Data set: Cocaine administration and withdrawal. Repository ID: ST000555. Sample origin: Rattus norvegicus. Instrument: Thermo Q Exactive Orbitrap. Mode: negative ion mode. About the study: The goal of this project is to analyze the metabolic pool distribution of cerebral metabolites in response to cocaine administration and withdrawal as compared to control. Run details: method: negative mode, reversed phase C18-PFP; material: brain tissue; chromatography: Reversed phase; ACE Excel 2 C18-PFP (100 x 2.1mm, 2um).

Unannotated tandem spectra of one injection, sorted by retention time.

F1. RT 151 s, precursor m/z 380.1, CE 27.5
363.0 (100), 364.2 (11)

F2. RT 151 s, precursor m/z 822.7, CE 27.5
782.7 (12), 791.6 (100), 792.5 (17), 795.3 (5), 796.1 (10), 798.6 (5), 800.7 (25), 804.5 (43), 805.1 (50), 813.4 (37), 814.0 (11)

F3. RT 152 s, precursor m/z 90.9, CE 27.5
59.0 (5), 71.0 (7), 89.0 (3), 90.9 (100)

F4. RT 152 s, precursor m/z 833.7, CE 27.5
446.3 (4), 789.6 (7), 793.7 (9), 802.7 (100), 803.6 (39), 809.6 (7), 811.6 (66), 812.5 (25), 814.5 (6), 815.6 (39), 816.3 (13), 824.7 (34)

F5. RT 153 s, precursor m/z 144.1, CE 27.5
124.9 (1), 143.8 (100)

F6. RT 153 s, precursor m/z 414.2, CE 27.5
190.0 (13), 251.0 (13), 294.1 (6), 338.0 (10), 341.0 (46), 342.1 (8), 353.1 (22), 354.1 (5), 355.0 (23), 370.1 (29), 395.3 (5), 396.3 (37), 397.1 (100), 398.2 (18)

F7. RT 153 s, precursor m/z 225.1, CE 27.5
80.9 (14), 82.9 (100), 125.0 (10), 143.0 (24), 180.9 (6), 192.1 (5), 207.1 (56), 208.2 (6), 209.0 (15)

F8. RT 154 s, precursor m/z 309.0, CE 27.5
265.0 (100)

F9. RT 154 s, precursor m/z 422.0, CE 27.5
334.0 (5), 378.0 (31), 405.0 (100)

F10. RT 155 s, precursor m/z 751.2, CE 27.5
414.1 (11), 504.1 (46), 505.2 (12), 711.0 (6), 720.0 (30), 727.1 (9), 728.6 (23), 729.3 (8), 730.1 (7), 733.0 (43), 733.9 (18), 734.9 (7), 740.8 (9), 742.0 (100)

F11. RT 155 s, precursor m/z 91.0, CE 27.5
59.0 (7), 70.9 (9), 88.9 (4), 90.9 (100)

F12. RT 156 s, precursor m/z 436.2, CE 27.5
341.1 (7), 360.2 (7), 377.1 (9), 419.1 (100), 420.1 (19)

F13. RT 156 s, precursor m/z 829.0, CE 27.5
353.1 (7), 397.1 (7), 414.1 (100)

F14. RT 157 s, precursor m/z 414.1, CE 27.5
190.0 (17), 334.1 (4), 341.2 (50), 342.2 (6), 353.1 (34), 355.1 (7), 396.3 (25), 397.2 (100), 398.1 (7)

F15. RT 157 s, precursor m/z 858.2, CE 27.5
748.1 (22), 757.0 (6), 818.2 (8), 827.3 (100), 836.2 (21), 837.1 (4), 840.1 (59), 841.0 (13), 849.1 (25)

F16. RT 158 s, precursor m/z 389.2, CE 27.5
245.1 (6), 248.1 (6), 263.1 (34), 264.1 (4), 289.1 (16), 307.1 (100), 308.1 (19), 309.1 (4)

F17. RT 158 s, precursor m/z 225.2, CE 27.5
81.0 (17), 82.9 (100), 125.0 (10), 143.0 (25), 181.0 (4), 207.1 (53), 209.1 (6)

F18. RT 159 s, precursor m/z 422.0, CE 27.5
334.1 (6), 378.1 (31), 405.0 (100)

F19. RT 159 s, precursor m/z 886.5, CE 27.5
554.4 (8), 833.9 (4), 846.7 (14), 855.8 (100), 856.5 (15), 859.7 (10), 864.7 (22), 865.6 (4), 868.6 (75), 869.5 (16), 877.5 (10)

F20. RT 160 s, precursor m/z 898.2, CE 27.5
446.2 (5), 844.8 (8), 853.9 (7), 857.8 (11), 866.7 (100), 867.6 (52), 874.1 (6), 875.7 (71), 876.6 (41), 879.8 (40), 880.8 (13), 888.6 (26)

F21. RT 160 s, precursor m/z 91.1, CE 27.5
59.0 (7), 71.0 (11), 88.9 (5), 91.1 (100)

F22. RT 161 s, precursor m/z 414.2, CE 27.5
190.0 (4), 338.1 (35), 341.2 (11), 353.2 (6), 355.0 (100), 356.1 (4), 396.0 (11), 397.1 (32)

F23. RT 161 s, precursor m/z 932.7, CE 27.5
740.9 (6), 741.6 (7), 892.7 (9), 901.7 (100), 902.6 (29), 910.4 (11), 911.3 (19), 914.4 (30), 915.2 (33), 923.6 (13)

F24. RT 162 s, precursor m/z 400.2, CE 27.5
189.9 (11), 192.0 (51), 207.1 (21), 382.2 (20), 383.2 (100), 384.3 (4)

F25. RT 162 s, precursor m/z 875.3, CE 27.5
743.1 (9), 765.1 (21), 765.9 (7), 835.0 (10), 843.4 (9), 844.2 (100), 845.0 (28), 848.5 (5), 852.2 (5), 853.2 (33), 853.9 (12), 857.1 (93), 858.0 (24), 866.0 (53)

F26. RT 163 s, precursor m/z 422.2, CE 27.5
287.1 (6), 378.0 (7), 405.1 (100), 406.1 (12)

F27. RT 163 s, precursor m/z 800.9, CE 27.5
383.2 (11), 400.1 (100)

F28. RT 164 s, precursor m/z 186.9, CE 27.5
79.9 (24), 80.9 (22), 106.9 (41), 186.9 (100)

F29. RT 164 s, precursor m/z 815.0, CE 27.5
282.2 (4), 338.1 (29), 355.0 (11), 383.2 (6), 400.2 (100), 414.1 (86), 796.4 (8)

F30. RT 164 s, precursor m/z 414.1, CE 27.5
338.0 (38), 355.1 (100), 396.1 (6), 397.0 (7)
